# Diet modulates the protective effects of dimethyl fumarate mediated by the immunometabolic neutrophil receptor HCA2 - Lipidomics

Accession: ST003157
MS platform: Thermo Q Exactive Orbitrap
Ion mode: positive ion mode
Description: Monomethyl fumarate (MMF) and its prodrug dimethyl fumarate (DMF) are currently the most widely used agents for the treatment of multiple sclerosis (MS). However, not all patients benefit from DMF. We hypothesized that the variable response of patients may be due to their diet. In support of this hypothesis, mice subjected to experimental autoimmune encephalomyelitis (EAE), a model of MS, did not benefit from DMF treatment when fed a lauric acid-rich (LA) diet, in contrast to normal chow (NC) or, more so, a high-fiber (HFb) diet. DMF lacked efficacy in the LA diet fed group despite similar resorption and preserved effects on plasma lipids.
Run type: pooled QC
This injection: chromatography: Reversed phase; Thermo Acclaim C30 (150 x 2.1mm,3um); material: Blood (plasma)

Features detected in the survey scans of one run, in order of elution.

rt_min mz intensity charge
21.47 2591.3293 1.7e6 1
21.47 369.4245 1.4e6 -
21.47 1987.7818 1.2e6 1
21.47 912.8370 9.1e5 -
21.52 719.6519 9.0e6 1
21.52 257.2260 6.2e6 1
21.52 1211.1440 5.9e6 1
21.52 259.2417 5.2e6 1
21.52 273.2573 5.0e6 1
21.52 614.5864 3.6e6 -
21.52 285.2573 2.3e6 -
21.52 737.6948 2.0e6 -
21.52 261.2573 2.0e6 -
21.52 386.3772 9.4e5 -
21.56 892.8321 8.6e6 1
21.56 944.8629 7.7e6 1
21.56 563.5396 4.6e6 -
21.56 2619.3349 3.4e6 -
21.56 724.6056 2.6e6 -
21.56 2567.2939 1.6e6 1
21.56 1242.1153 1.3e6 -
21.56 663.4545 1.3e6 -
21.56 367.3359 1.2e6 -
21.56 2621.3489 9.9e5 -
21.61 836.8059 8.7e6 -
21.61 1994.7526 7.8e6 1
21.61 537.5239 6.7e6 1
21.61 591.5710 6.5e6 -
21.61 1372.1889 5.7e6 1
21.61 1977.8020 5.6e6 1
21.61 866.8168 5.5e6 1
21.61 1044.9548 5.2e6 1
21.61 841.7614 3.5e6 1
21.61 1926.7714 3.4e6 -
21.61 2015.8149 3.3e6 1
21.61 1951.7829 3.0e6 1
21.61 2022.7762 2.1e6 -
21.61 923.8029 1.7e6 -
21.61 871.8111 1.1e6 -
21.65 810.7906 8.3e6 1
21.65 914.8537 7.5e6 1
21.65 589.5552 7.0e6 -
21.65 867.7779 5.4e6 1
21.65 970.8798 4.9e6 1
21.65 654.6187 3.7e6 -
21.65 893.7935 3.7e6 1
21.65 940.8696 2.4e6 1
21.65 495.4407 1.1e6 -
21.65 576.5066 6.8e5 -
21.70 963.8351 8.9e6 1
21.70 937.8190 8.8e6 1
21.70 1277.1889 8.5e6 -
21.70 1309.1639 6.5e6 -
21.70 1279.1977 5.8e6 1
21.70 607.5661 3.7e6 1
21.70 633.5817 3.5e6 1
21.70 1946.7442 2.4e6 -
21.70 1284.1536 2.3e6 -
21.70 1973.7667 2.2e6 -
21.70 1010.9085 2.0e6 -
21.70 938.8549 1.6e6 -
21.70 659.5979 1.6e6 -
21.70 1155.0262 1.5e6 -
21.70 1008.8933 1.4e6 1
21.74 885.7885 4.5e6 -
21.74 700.6060 4.3e6 -
21.74 989.8504 2.5e6 1
21.79 920.8629 5.3e6 1
21.79 858.8281 2.1e6 -
21.79 1081.9608 7.3e5 1
21.79 951.8331 6.1e5 -
21.84 674.6712 8.2e6 -
21.84 1346.2485 7.2e6 1
21.84 287.2729 5.6e6 1
21.84 946.8794 5.4e6 1
21.84 972.8953 4.5e6 1
21.84 651.6077 4.3e6 1
21.84 894.8492 4.0e6 1
21.84 1030.0051 3.6e6 -
21.84 2633.4284 3.3e6 -
21.84 313.2883 3.0e6 -
21.84 942.8844 2.9e6 1
21.84 1025.9890 2.6e6 -
21.84 832.8121 2.1e6 -
21.84 1968.8166 2.0e6 -
21.84 966.8864 1.3e6 -
21.84 261.2572 8.7e5 -
21.84 948.8443 4.1e5 -
21.89 916.8689 9.0e6 1
21.89 591.5710 6.4e6 1
21.89 737.6953 4.3e6 1
21.89 869.7937 2.9e6 1
21.89 257.2260 2.8e6 -
21.89 273.2573 2.8e6 -
21.89 921.8244 2.1e6 1
21.89 386.3771 1.2e6 -
21.89 285.2572 1.1e6 -
21.89 1942.8017 1.0e6 -
21.89 969.9048 1.0e6 -
21.94 838.8222 6.1e6 1
21.94 993.9381 5.4e6 1
21.94 617.5864 4.9e6 1
21.94 895.8092 3.3e6 1
21.94 1965.8829 2.4e6 -
21.94 746.6810 2.3e6 -
21.94 2582.4061 2.3e6 -
21.94 844.7811 1.3e6 -
21.94 998.9124 1.1e6 1
21.94 1131.0266 9.5e5 -
21.94 846.8278 9.5e5 -
21.94 1157.0423 7.1e5 -
21.94 521.5121 3.6e5 -
21.98 1929.7971 8.2e6 1
21.98 383.3667 7.4e6 -
21.98 647.5738 5.5e6 1
21.98 682.6443 5.1e6 1
21.98 939.8350 2.9e6 1
21.98 1342.3021 1.9e6 1
21.98 687.6047 1.5e6 -
21.98 635.5977 1.2e6 -
21.98 688.6056 1.1e6 -
21.98 968.8461 8.6e5 -
21.98 967.8903 8.2e5 -
21.98 256.3003 5.4e5 -
22.02 1281.2212 8.4e6 1
22.02 1312.1910 4.5e6 1
22.02 1911.7626 3.9e6 1
22.02 1936.7681 3.4e6 1
22.02 965.8520 3.3e6 1
22.02 991.8672 2.7e6 -
22.02 1314.2777 2.5e6 -
22.02 1012.9272 2.2e6 1
22.02 1964.7849 1.8e6 -
22.02 1338.2047 1.6e6 1
22.02 913.8209 1.5e6 -
22.02 968.9015 1.1e6 -
22.02 656.6345 1.1e6 -
22.02 1316.2133 8.9e5 -
22.02 904.8712 8.1e5 -
22.02 1961.8564 7.3e5 -
22.02 1322.1773 6.5e5 1
22.02 663.6295 6.2e5 -
22.07 1286.1774 3.7e6 1
22.07 645.6195 2.6e6 1
22.07 1195.1270 1.9e6 1
22.07 834.8287 1.6e6 1
22.07 397.3830 1.6e6 -
22.07 860.8450 1.5e6 1
22.07 886.8618 8.1e5 -
22.07 1978.8104 6.1e5 -
22.07 1017.8848 5.0e5 -
22.12 944.9029 5.8e6 1
22.12 948.8968 4.4e6 1
22.12 974.9124 3.6e6 1
22.12 922.8813 3.5e6 1
22.12 1000.9284 1.9e6 1
22.12 970.9181 1.6e6 -
22.12 953.8522 9.5e5 -
22.12 808.8135 8.8e5 -
22.12 979.8687 8.6e5 1
22.12 865.8009 7.5e5 -
22.12 927.8367 6.3e5 1
22.12 975.8731 6.3e5 1
22.12 901.8616 5.9e5 1
22.12 928.8811 3.0e5 -
22.17 918.8878 7.8e6 1
22.17 897.8275 7.3e6 1
22.17 923.8436 5.4e6 1
22.17 949.8583 2.8e6 1
22.17 579.5369 3.7e5 -
22.17 552.5082 3.1e5 -
22.17 879.8179 3.0e5 -
22.17 944.8508 3.0e5 -
22.17 1524.4240 2.7e5 -
22.17 1550.4399 2.7e5 -
22.17 1576.4586 1.9e5 -
22.22 866.8569 5.2e6 1
22.22 871.8120 5.1e6 1
22.22 621.6199 3.5e6 1
22.22 701.6228 1.0e6 1
22.22 1352.2229 8.5e5 1
22.22 1040.9618 5.3e5 -
22.22 848.8457 5.0e5 -
22.22 874.8604 3.8e5 -
22.22 853.8021 3.3e5 -
22.22 827.7851 1.7e5 -
22.27 962.9147 9.1e6 1
22.27 988.9300 7.2e6 1
22.27 1014.9456 3.1e6 1
22.27 967.8697 2.5e6 -
22.27 1349.2829 2.0e6 1
22.27 993.8853 2.0e6 1
22.27 1354.2392 1.9e6 1
22.27 941.8551 1.2e6 1
22.27 1019.9015 7.6e5 1
22.27 1066.9774 4.8e5 1
22.27 697.6712 3.9e5 -
22.27 633.6176 3.3e5 -
22.27 822.8297 2.8e5 -
22.27 1017.9547 2.1e5 -
